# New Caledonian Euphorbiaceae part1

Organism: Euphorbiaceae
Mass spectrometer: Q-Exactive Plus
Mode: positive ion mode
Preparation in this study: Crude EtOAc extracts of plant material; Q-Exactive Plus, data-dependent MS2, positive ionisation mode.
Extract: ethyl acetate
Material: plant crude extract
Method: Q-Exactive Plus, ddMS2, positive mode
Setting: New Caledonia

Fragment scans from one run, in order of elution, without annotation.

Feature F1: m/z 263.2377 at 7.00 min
[55.055 11]
[57.071 15]
[67.055 68]
[69.071 21]
[79.055 12]
[81.071 100]
[83.086 21]
[93.071 24]
[95.086 90]
[97.102 11]
[107.086 16]
[109.102 57]
[119.086 13]
[121.102 22]
[123.117 27]
[133.102 20]
[135.117 13]
[137.133 10]
[147.117 15]
[161.133 12]
[245.227 18]
[263.237 19]

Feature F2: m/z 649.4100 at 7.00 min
[95.086 1]
[107.086 1]
[109.102 1]
[117.034 2]
[145.029 23]
[146.032 4]
[149.060 1]
[175.149 1]
[177.055 100]
[177.165 3]
[178.059 15]
[179.061 1]
[189.164 2]
[195.066 7]
[203.180 4]
[205.160 5]

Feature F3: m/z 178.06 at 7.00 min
[89.039 8]
[117.034 44]
[118.038 6]
[121.102 1]
[134.037 3]
[135.045 3]
[145.029 100]
[146.032 19]
[147.034 1]
[149.060 21]
[150.064 4]
[162.032 2]
[163.040 3]
[178.059 5]

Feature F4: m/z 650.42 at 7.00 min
[95.086 2]
[107.086 2]
[109.102 2]
[117.034 1]
[119.086 1]
[121.102 1]
[133.102 1]
[145.029 19]
[146.032 3]
[175.149 1]
[177.055 100]
[177.164 4]
[178.059 17]
[179.061 2]
[187.149 1]
[189.165 2]
[195.066 9]
[196.069 1]
[201.165 1]
[203.180 4]
[205.160 7]
[206.163 1]

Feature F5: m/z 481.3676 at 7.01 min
[57.071 4]
[64.070 13]
[71.087 2]
[81.071 1]
[85.103 1]
[87.045 1]
[89.061 100]
[93.071 1]
[95.086 2]
[107.087 2]
[109.102 2]
[119.086 1]
[121.103 2]
[133.087 35]
[135.119 1]
[145.102 1]
[177.114 4]
[464.820 1]
[481.370 59]

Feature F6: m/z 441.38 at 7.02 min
[63.930 31]
[69.071 49]
[81.071 73]
[83.087 24]
[93.071 39]
[95.087 95]
[107.087 63]
[109.102 100]
[119.087 51]
[121.102 63]
[123.118 41]
[133.102 46]
[135.118 50]
[147.118 44]
[149.134 40]
[159.118 25]
[161.134 29]
[175.150 24]
[189.165 28]
[191.182 24]
[203.181 42]
[204.184 29]

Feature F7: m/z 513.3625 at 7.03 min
[63.966 68]
[63.969 12]
[95.087 31]
[107.087 24]
[109.102 21]
[119.087 25]
[121.102 27]
[133.102 18]
[135.118 31]
[149.134 9]
[163.150 8]
[175.149 100]
[189.165 50]
[191.181 33]
[195.139 33]
[203.145 18]
[203.181 20]
[229.122 8]
[329.210 16]
[397.276 9]
[481.330 18]
[513.359 77]

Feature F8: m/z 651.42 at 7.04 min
[95.087 3]
[107.087 2]
[109.102 1]
[117.034 2]
[119.086 1]
[121.102 2]
[133.102 2]
[145.029 20]
[146.033 7]
[175.149 2]
[177.056 100]
[177.165 3]
[178.059 44]
[178.168 2]
[179.061 6]
[189.166 1]
[195.067 9]
[196.070 4]
[203.181 3]
[204.184 2]
[205.160 8]
[206.163 5]

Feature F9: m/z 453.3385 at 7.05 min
[64.000 38]
[81.071 31]
[95.086 100]
[107.086 40]
[109.102 45]
[119.086 63]
[121.102 50]
[133.102 47]
[145.102 43]
[147.117 35]
[149.133 28]
[161.133 28]
[163.149 29]
[173.133 29]
[175.149 63]
[187.149 43]
[189.164 96]
[201.164 67]
[205.159 61]
[215.180 37]
[229.159 56]
[233.155 39]

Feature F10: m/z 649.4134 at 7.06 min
[95.086 1]
[107.086 2]
[117.034 2]
[133.102 1]
[145.029 22]
[146.032 5]
[175.149 1]
[177.055 100]
[177.164 2]
[178.058 16]
[179.060 2]
[195.066 8]
[203.179 3]
[205.159 6]

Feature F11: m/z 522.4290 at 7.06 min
[123.080 9]
[164.118 3]
[166.098 100]
[166.134 4]
[167.101 5]
[190.134 4]
[192.113 38]
[193.117 3]
[206.129 17]
[207.137 12]
[208.145 13]
[224.140 13]
[238.155 3]
[267.158 4]
[280.166 12]
[336.229 3]
[450.370 22]
[451.373 4]
[476.386 13]
[490.402 7]
[491.406 4]
[522.428 23]

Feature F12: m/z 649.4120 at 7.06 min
[95.086 2]
[107.086 2]
[109.102 2]
[117.034 2]
[119.086 1]
[121.101 1]
[133.102 1]
[145.029 21]
[146.032 4]
[175.148 1]
[177.055 100]
[177.164 3]
[178.058 19]
[179.060 3]
[189.164 1]
[195.065 9]
[196.068 1]
[201.164 1]
[203.180 4]
[204.183 1]
[205.159 7]
[206.162 1]

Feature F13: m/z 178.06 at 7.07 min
[89.039 7]
[117.034 42]
[118.037 6]
[134.036 3]
[135.045 3]
[145.029 100]
[146.032 19]
[147.034 1]
[149.060 21]
[150.063 4]
[162.031 1]
[163.039 3]
[178.058 6]

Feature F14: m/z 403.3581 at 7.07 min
[63.950 20]
[67.055 16]
[69.071 31]
[71.050 32]
[81.070 63]
[85.065 50]
[93.070 29]
[95.086 100]
[99.081 43]
[107.086 75]
[109.102 90]
[121.101 51]
[123.117 44]
[133.101 21]
[135.117 37]
[137.133 27]
[147.117 18]
[149.133 24]
[153.127 18]
[161.132 20]
[163.148 54]
[179.143 19]

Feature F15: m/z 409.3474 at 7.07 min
[69.071 20]
[81.071 32]
[93.070 21]
[95.086 81]
[105.070 21]
[107.086 62]
[109.102 51]
[119.086 25]
[121.102 61]
[123.117 21]
[133.101 33]
[135.117 31]
[147.117 29]
[149.133 65]
[161.133 23]
[163.148 45]
[175.148 45]
[177.164 100]
[187.148 35]
[189.164 35]
[203.180 93]
[205.159 78]

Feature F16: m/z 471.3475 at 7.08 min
[81.070 46]
[95.086 100]
[105.070 41]
[107.086 58]
[109.102 62]
[119.086 56]
[121.102 45]
[133.101 54]
[135.117 42]
[145.101 35]
[147.117 35]
[149.132 31]
[159.117 37]
[161.133 33]
[163.148 29]
[173.133 31]
[175.149 66]
[187.148 68]
[189.164 52]
[201.164 79]
[215.179 69]
[219.175 27]

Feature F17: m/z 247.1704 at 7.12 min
[69.071 3]
[81.071 3]
[95.086 4]
[105.071 4]
[107.086 5]
[109.102 2]
[119.086 4]
[121.102 2]
[131.086 4]
[133.102 13]
[145.102 10]
[147.117 3]
[159.117 6]
[161.133 5]
[173.133 3]
[179.107 3]
[191.107 3]
[201.164 100]
[202.168 14]
[203.180 2]
[219.175 4]
[247.170 7]

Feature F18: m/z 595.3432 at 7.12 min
[297.115 13]
[299.132 11]
[434.212 11]
[436.228 58]
[437.232 12]
[438.244 17]
[447.220 7]
[449.237 81]
[450.240 16]
[451.252 93]
[452.257 29]
[453.268 100]
[454.273 20]
[465.272 8]
[467.242 18]
[469.264 11]
[470.271 48]
[471.278 33]
[484.250 59]
[485.253 14]
[493.287 68]
[494.290 16]

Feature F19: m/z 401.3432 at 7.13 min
[69.071 24]
[81.071 56]
[85.066 27]
[93.071 31]
[95.086 100]
[97.066 21]
[105.071 21]
[107.086 56]
[109.102 73]
[111.081 73]
[119.086 35]
[121.102 58]
[123.117 29]
[133.102 42]
[135.117 38]
[147.117 34]
[149.133 21]
[161.133 29]
[165.128 40]
[175.149 16]
[179.144 16]
[283.264 29]

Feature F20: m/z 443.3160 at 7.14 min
[63.917 29]
[69.071 55]
[81.071 75]
[83.086 27]
[93.070 26]
[95.086 100]
[107.086 64]
[109.102 86]
[119.086 32]
[121.102 68]
[123.117 73]
[133.102 56]
[135.117 62]
[137.133 66]
[147.117 38]
[149.133 33]
[161.133 41]
[173.132 26]
[189.164 27]
[203.180 25]
[243.211 35]
[305.175 29]

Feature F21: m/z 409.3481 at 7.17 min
[69.071 32]
[81.071 36]
[93.071 22]
[95.086 80]
[105.070 18]
[107.086 62]
[109.102 43]
[119.086 23]
[121.102 61]
[133.102 30]
[135.117 31]
[147.117 29]
[149.133 72]
[161.133 18]
[163.149 46]
[175.149 45]
[177.164 96]
[187.149 30]
[189.164 30]
[203.180 100]
[205.159 76]
[285.186 21]

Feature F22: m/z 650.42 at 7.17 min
[63.884 2]
[95.086 3]
[107.086 2]
[109.102 2]
[117.034 2]
[121.102 2]
[133.102 2]
[145.029 21]
[146.032 3]
[149.133 2]
[163.148 2]
[175.148 3]
[177.055 100]
[177.164 5]
[178.058 16]
[187.148 2]
[189.164 2]
[195.066 7]
[203.180 10]
[204.183 2]
[205.159 7]
[206.163 2]

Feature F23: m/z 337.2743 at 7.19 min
[55.055 40]
[57.034 57]
[57.071 25]
[63.970 36]
[67.055 25]
[69.071 100]
[81.071 62]
[83.086 77]
[93.070 26]
[95.086 76]
[97.102 67]
[107.086 28]
[109.102 51]
[111.117 27]
[119.086 19]
[121.102 31]
[123.117 32]
[135.117 21]
[141.055 20]
[147.117 19]
[161.133 19]
[171.102 20]

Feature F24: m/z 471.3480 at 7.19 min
[69.071 6]
[81.071 9]
[95.086 14]
[107.086 7]
[109.102 12]
[119.086 6]
[121.102 9]
[123.117 8]
[133.102 6]
[135.117 11]
[147.117 6]
[161.133 7]
[366.291 8]
[367.301 9]
[383.332 64]
[384.336 15]
[407.333 8]
[425.343 28]
[426.346 7]
[435.327 16]
[453.337 100]
[454.342 25]

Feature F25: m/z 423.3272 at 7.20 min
[69.071 11]
[81.071 19]
[93.071 9]
[95.086 24]
[107.086 17]
[109.102 24]
[119.086 14]
[121.102 19]
[123.117 11]
[133.102 16]
[135.117 16]
[145.101 9]
[147.081 10]
[147.117 11]
[149.133 9]
[159.117 11]
[161.133 10]
[201.164 10]
[203.144 100]
[204.147 11]
[217.159 9]
[423.325 21]

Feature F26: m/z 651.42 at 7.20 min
[64.030 2]
[95.086 4]
[107.086 2]
[109.102 2]
[121.102 2]
[133.102 2]
[135.118 2]
[145.029 23]
[146.032 8]
[149.133 3]
[177.055 100]
[177.164 4]
[178.059 42]
[178.168 3]
[179.060 6]
[189.164 3]
[195.066 7]
[196.070 3]
[203.180 9]
[204.184 6]
[205.160 7]
[206.163 4]

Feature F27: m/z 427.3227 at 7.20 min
[64.002 4]
[69.071 16]
[81.071 6]
[83.086 4]
[95.086 11]
[107.086 8]
[109.102 10]
[121.102 8]
[123.117 4]
[133.102 4]
[135.117 10]
[147.117 4]
[149.133 4]
[187.149 4]
[203.180 4]
[243.175 8]
[259.207 5]
[273.222 18]
[363.307 4]
[381.317 100]
[382.320 20]
[427.322 45]

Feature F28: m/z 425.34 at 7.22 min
[69.071 91]
[81.071 55]
[83.086 36]
[93.070 34]
[95.086 100]
[105.071 30]
[107.086 72]
[109.102 77]
[119.086 46]
[121.102 66]
[123.117 36]
[133.102 43]
[135.117 64]
[147.117 45]
[149.133 36]
[159.117 27]
[161.133 41]
[163.148 36]
[175.149 53]
[189.164 44]
[191.180 34]
[201.164 25]

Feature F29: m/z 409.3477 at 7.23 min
[81.070 28]
[93.070 20]
[95.086 72]
[105.070 17]
[107.086 53]
[109.102 40]
[119.086 22]
[121.102 62]
[123.117 15]
[133.101 33]
[135.117 27]
[147.117 26]
[149.133 66]
[161.133 21]
[163.148 43]
[175.148 42]
[177.164 100]
[187.148 27]
[189.164 31]
[191.179 15]
[203.180 99]
[205.159 72]

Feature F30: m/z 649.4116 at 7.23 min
[63.975 4]
[95.086 3]
[107.086 2]
[117.034 2]
[121.102 2]
[135.117 1]
[145.028 22]
[146.032 3]
[147.117 1]
[149.133 2]
[163.148 2]
[177.055 100]
[177.164 5]
[178.058 15]
[189.163 3]
[191.179 2]
[195.065 7]
[203.180 10]
[204.183 2]
[205.159 7]
[206.162 2]
[409.345 2]

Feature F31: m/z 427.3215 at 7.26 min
[69.070 7]
[81.070 5]
[95.086 12]
[107.086 7]
[109.102 9]
[119.086 4]
[121.101 8]
[123.117 6]
[135.117 9]
[149.133 6]
[163.148 4]
[191.180 4]
[205.159 100]
[206.162 10]
[219.174 5]
[243.175 6]
[273.221 10]
[339.268 4]
[340.277 11]
[381.315 52]
[382.319 10]
[427.315 16]

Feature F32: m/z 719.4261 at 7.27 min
[94.027 2]
[163.048 1]
[301.179 1]
[370.200 7]
[371.204 1]
[441.237 18]
[442.240 3]
[663.364 1]
[719.426 100]

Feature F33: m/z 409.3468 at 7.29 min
[69.071 25]
[71.050 30]
[81.071 28]
[93.070 18]
[95.086 87]
[107.086 100]
[109.102 54]
[119.086 25]
[121.102 53]
[123.117 22]
[133.102 29]
[135.117 29]
[147.117 21]
[149.133 36]
[161.133 18]
[163.148 25]
[175.148 44]
[177.164 97]
[187.148 28]
[189.164 23]
[203.180 45]
[205.159 95]

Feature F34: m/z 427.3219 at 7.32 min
[69.071 22]
[81.070 11]
[95.086 18]
[107.086 18]
[109.102 17]
[121.101 13]
[135.117 14]
[149.133 11]
[161.096 12]
[175.112 15]
[187.112 11]
[191.180 12]
[205.159 12]
[243.175 21]
[289.180 11]
[325.253 12]
[339.269 18]
[340.276 62]
[341.280 11]
[381.316 100]
[382.319 22]
[427.321 36]

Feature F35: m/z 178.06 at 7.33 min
[89.039 8]
[117.034 45]
[118.037 6]
[134.037 3]
[135.045 3]
[145.029 100]
[146.032 18]
[149.060 22]
[150.063 4]
[162.032 3]
[163.039 4]
[178.058 6]

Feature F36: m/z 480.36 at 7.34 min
[355.227 3]
[480.358 100]

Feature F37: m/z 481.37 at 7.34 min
[50.979 1]
[89.060 2]
[93.071 1]
[355.224 7]
[481.367 100]

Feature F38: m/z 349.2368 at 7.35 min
[79.055 4]
[81.071 6]
[91.055 4]
[109.066 4]
[109.103 4]
[195.100 29]
[209.116 18]
[212.958 5]
[235.132 100]
[249.148 27]
[262.068 4]
[334.025 4]
[349.236 81]

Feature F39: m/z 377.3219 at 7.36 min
[57.071 18]
[69.071 100]
[81.071 20]
[83.086 25]
[93.071 7]
[95.086 10]
[107.086 10]
[109.102 10]
[121.102 7]
[123.117 6]
[149.133 10]
[157.101 60]
[159.117 45]
[171.117 9]
[183.117 7]
[197.133 7]
[199.149 5]
[211.149 7]
[251.180 9]
[252.188 8]
[253.195 7]
[377.321 26]

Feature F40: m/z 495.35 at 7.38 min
[64.081 12]
[81.071 1]
[89.061 27]
[109.102 2]
[133.087 8]
[175.149 1]
[177.090 8]
[243.137 7]
[245.154 4]
[261.150 1]
[311.200 2]
[313.216 5]
[327.195 2]
[379.263 9]
[380.268 2]
[395.256 2]
[454.306 1]
[463.323 9]
[464.325 2]
[477.337 39]
[478.339 11]
[495.348 100]

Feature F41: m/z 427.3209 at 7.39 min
[69.070 18]
[81.070 18]
[95.086 35]
[107.086 25]
[109.101 26]
[119.086 12]
[121.101 18]
[123.117 15]
[135.117 17]
[149.132 14]
[161.096 12]
[175.112 12]
[191.180 14]
[243.174 13]
[325.252 26]
[339.268 26]
[340.276 100]
[341.279 17]
[381.314 53]
[391.299 16]
[409.309 22]
[427.320 29]

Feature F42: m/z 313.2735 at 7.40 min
[55.055 8]
[57.034 32]
[57.071 100]
[58.074 3]
[67.055 13]
[69.070 16]
[71.086 75]
[72.089 3]
[81.070 23]
[83.086 21]
[85.102 45]
[89.060 7]
[95.086 36]
[96.089 2]
[97.102 12]
[103.076 5]
[107.086 2]
[109.101 19]
[111.117 2]
[123.117 7]
[257.247 3]
[313.274 11]

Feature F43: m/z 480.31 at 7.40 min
[64.042 8]
[64.046 2]
[69.071 1]
[81.071 1]
[83.087 1]
[89.061 1]
[95.086 1]
[121.066 1]
[166.986 1]
[168.981 1]
[180.064 2]
[480.309 100]

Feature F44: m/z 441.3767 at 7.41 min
[69.071 51]
[81.071 63]
[83.087 25]
[93.071 33]
[95.087 100]
[107.087 51]
[109.102 75]
[119.087 37]
[121.102 68]
[123.118 34]
[133.102 40]
[135.118 52]
[137.134 39]
[147.118 29]
[149.134 34]
[159.118 25]
[161.134 30]
[173.135 25]
[177.166 34]
[189.166 28]
[201.166 25]
[203.181 27]

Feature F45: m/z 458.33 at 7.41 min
[69.071 33]
[81.071 36]
[95.087 59]
[97.102 35]
[107.087 43]
[109.103 100]
[119.087 49]
[121.103 40]
[123.118 35]
[133.102 33]
[147.118 27]
[161.134 28]
[165.129 45]
[175.150 33]
[187.150 37]
[189.165 28]
[193.124 83]
[201.166 28]
[213.165 29]
[225.166 30]
[369.319 34]
[439.323 42]

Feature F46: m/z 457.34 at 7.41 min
[69.071 18]
[81.071 25]
[95.087 41]
[107.087 27]
[109.103 50]
[119.087 24]
[121.103 26]
[123.118 20]
[133.102 20]
[137.134 19]
[161.134 19]
[165.129 46]
[175.150 22]
[177.166 18]
[187.150 18]
[189.166 18]
[193.124 100]
[201.166 21]
[369.319 46]
[411.329 22]
[439.323 54]
[440.327 19]

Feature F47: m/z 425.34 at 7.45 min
[69.071 13]
[81.071 18]
[93.071 9]
[95.086 30]
[107.086 19]
[109.102 28]
[119.086 12]
[121.102 19]
[123.117 14]
[133.102 14]
[135.117 17]
[147.117 14]
[149.133 13]
[161.133 13]
[163.149 8]
[175.149 10]
[177.164 9]
[187.148 10]
[189.164 9]
[205.159 100]
[206.163 12]
[425.343 13]

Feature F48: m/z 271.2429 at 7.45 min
[57.071 26]
[69.071 37]
[81.071 56]
[95.086 65]
[105.070 81]
[107.086 37]
[109.102 52]
[119.086 38]
[121.102 33]
[123.117 33]
[125.133 26]
[133.102 31]
[135.117 32]
[137.133 53]
[147.117 28]
[149.133 35]
[161.133 29]
[163.148 25]
[175.149 28]
[201.164 27]
[215.180 38]
[271.243 100]

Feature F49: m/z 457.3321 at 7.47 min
[63.957 33]
[81.071 18]
[95.086 36]
[107.086 24]
[109.102 37]
[119.086 19]
[121.102 29]
[123.118 20]
[133.102 19]
[135.117 16]
[137.133 25]
[159.117 16]
[161.133 18]
[165.128 48]
[177.164 17]
[193.123 81]
[299.237 22]
[369.317 74]
[411.326 37]
[439.322 100]
[440.326 27]
[457.335 58]

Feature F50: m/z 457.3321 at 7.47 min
[63.966 49]
[69.071 21]
[81.071 28]
[95.086 47]
[107.086 36]
[109.102 39]
[119.086 29]
[121.102 39]
[123.117 27]
[133.102 23]
[135.118 31]
[137.133 25]
[147.117 24]
[161.133 24]
[165.128 59]
[177.165 25]
[193.123 100]
[369.316 83]
[370.320 29]
[411.328 25]
[439.323 85]
[440.326 51]

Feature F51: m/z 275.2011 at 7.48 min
[64.081 2]
[69.071 2]
[81.071 2]
[95.086 3]
[107.086 4]
[109.101 3]
[119.086 6]
[121.102 6]
[123.117 3]
[133.102 2]
[135.117 2]
[145.101 2]
[147.117 2]
[159.117 11]
[161.133 2]
[173.133 8]
[187.148 16]
[205.123 2]
[229.195 100]
[230.199 14]
[247.206 2]
[275.201 6]

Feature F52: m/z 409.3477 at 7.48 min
[69.071 22]
[81.071 34]
[95.086 78]
[107.086 45]
[109.102 48]
[119.086 30]
[121.101 47]
[133.101 33]
[135.081 53]
[135.117 32]
[147.117 34]
[149.133 43]
[161.133 30]
[163.112 27]
[163.148 42]
[175.112 24]
[175.148 37]
[177.164 32]
[187.148 35]
[189.164 33]
[203.180 100]
[205.159 34]

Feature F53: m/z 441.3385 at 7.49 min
[69.071 27]
[81.071 31]
[95.086 53]
[107.086 38]
[109.102 47]
[119.086 25]
[121.102 39]
[123.117 41]
[133.102 22]
[135.117 32]
[137.133 19]
[147.117 24]
[149.133 22]
[175.112 17]
[189.164 20]
[203.180 18]
[217.160 26]
[233.191 33]
[285.186 40]
[353.286 18]
[423.327 100]
[424.331 30]

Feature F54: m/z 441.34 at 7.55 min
[69.071 49]
[81.071 48]
[83.087 27]
[95.087 100]
[107.087 55]
[109.102 95]
[119.087 48]
[121.103 69]
[123.118 76]
[133.103 56]
[135.118 62]
[147.118 51]
[149.134 31]
[159.118 29]
[161.134 44]
[175.150 28]
[187.150 29]
[189.166 38]
[191.181 32]
[201.166 33]
[219.176 41]
[233.192 32]

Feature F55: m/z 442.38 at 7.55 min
[69.071 43]
[81.071 41]
[93.071 27]
[95.087 100]
[107.087 49]
[109.102 84]
[119.087 42]
[121.102 68]
[123.118 56]
[133.102 45]
[135.118 55]
[147.118 44]
[149.134 36]
[159.118 23]
[161.134 39]
[163.150 22]
[175.150 26]
[187.150 25]
[189.165 32]
[191.181 26]
[201.166 25]
[219.176 25]

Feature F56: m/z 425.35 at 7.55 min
[69.071 50]
[81.071 55]
[95.087 100]
[107.087 69]
[109.102 86]
[119.087 41]
[121.102 73]
[123.118 47]
[133.102 55]
[135.118 61]
[145.102 33]
[147.118 62]
[149.134 42]
[159.118 38]
[161.134 50]
[163.150 28]
[173.134 32]
[175.150 29]
[187.150 42]
[189.166 34]
[201.166 39]
[205.160 62]

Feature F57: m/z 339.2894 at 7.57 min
[55.055 32]
[57.035 100]
[57.071 76]
[69.071 75]
[71.087 52]
[81.071 41]
[83.087 51]
[85.066 23]
[85.102 26]
[93.071 27]
[95.087 45]
[97.102 48]
[107.087 36]
[109.066 26]
[109.102 28]
[111.082 22]
[121.102 38]
[123.082 25]
[125.097 28]
[135.118 23]
[167.108 20]
[171.103 26]

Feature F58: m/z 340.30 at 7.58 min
[55.055 36]
[57.035 100]
[57.071 73]
[67.055 23]
[69.071 70]
[71.087 50]
[81.071 43]
[83.087 53]
[85.066 26]
[85.102 27]
[93.071 26]
[95.087 47]
[97.102 44]
[107.087 38]
[109.066 23]
[109.102 29]
[111.082 24]
[121.102 35]
[123.082 28]
[125.097 28]
[135.118 23]
[171.103 21]

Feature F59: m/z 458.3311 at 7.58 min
[55.055 25]
[57.071 24]
[69.071 33]
[81.071 37]
[95.087 68]
[97.102 47]
[107.087 40]
[109.102 100]
[119.087 47]
[121.102 43]
[123.118 38]
[133.102 41]
[135.118 31]
[147.118 33]
[149.134 26]
[161.134 32]
[175.150 29]
[187.150 32]
[189.165 26]
[201.166 34]
[203.145 25]
[213.165 29]

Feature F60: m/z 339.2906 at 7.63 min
[55.055 34]
[57.034 86]
[57.071 100]
[63.915 21]
[67.055 22]
[69.071 86]
[71.086 70]
[81.071 47]
[83.086 74]
[85.102 35]
[93.071 31]
[95.086 56]
[97.065 26]
[97.102 51]
[107.086 46]
[109.102 39]
[121.102 38]
[123.081 22]
[125.097 33]
[135.117 35]
[139.112 21]
[171.102 22]

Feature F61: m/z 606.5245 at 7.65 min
[84.057 9]
[124.088 13]
[164.119 9]
[166.098 8]
[166.135 13]
[184.109 8]
[192.114 29]
[224.141 17]
[267.159 7]
[280.167 33]
[322.215 7]
[350.245 7]
[364.261 7]
[378.278 7]
[392.292 8]
[534.466 100]
[535.470 23]
[560.482 39]
[561.485 9]
[574.498 20]
[575.502 7]
[606.524 51]

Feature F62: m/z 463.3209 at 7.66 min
[64.041 2]
[64.045 2]
[121.102 1]
[355.227 13]
[355.267 1]
[356.230 2]
[463.325 100]

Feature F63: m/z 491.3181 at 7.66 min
[64.036 3]
[64.040 3]
[67.055 1]
[69.071 1]
[81.071 2]
[83.087 1]
[93.071 1]
[95.087 2]
[105.071 1]
[107.087 1]
[109.102 2]
[110.035 8]
[119.086 1]
[121.103 1]
[145.102 1]
[147.118 1]
[151.114 1]
[404.273 2]
[431.295 1]
[447.327 13]
[448.333 3]
[491.317 100]
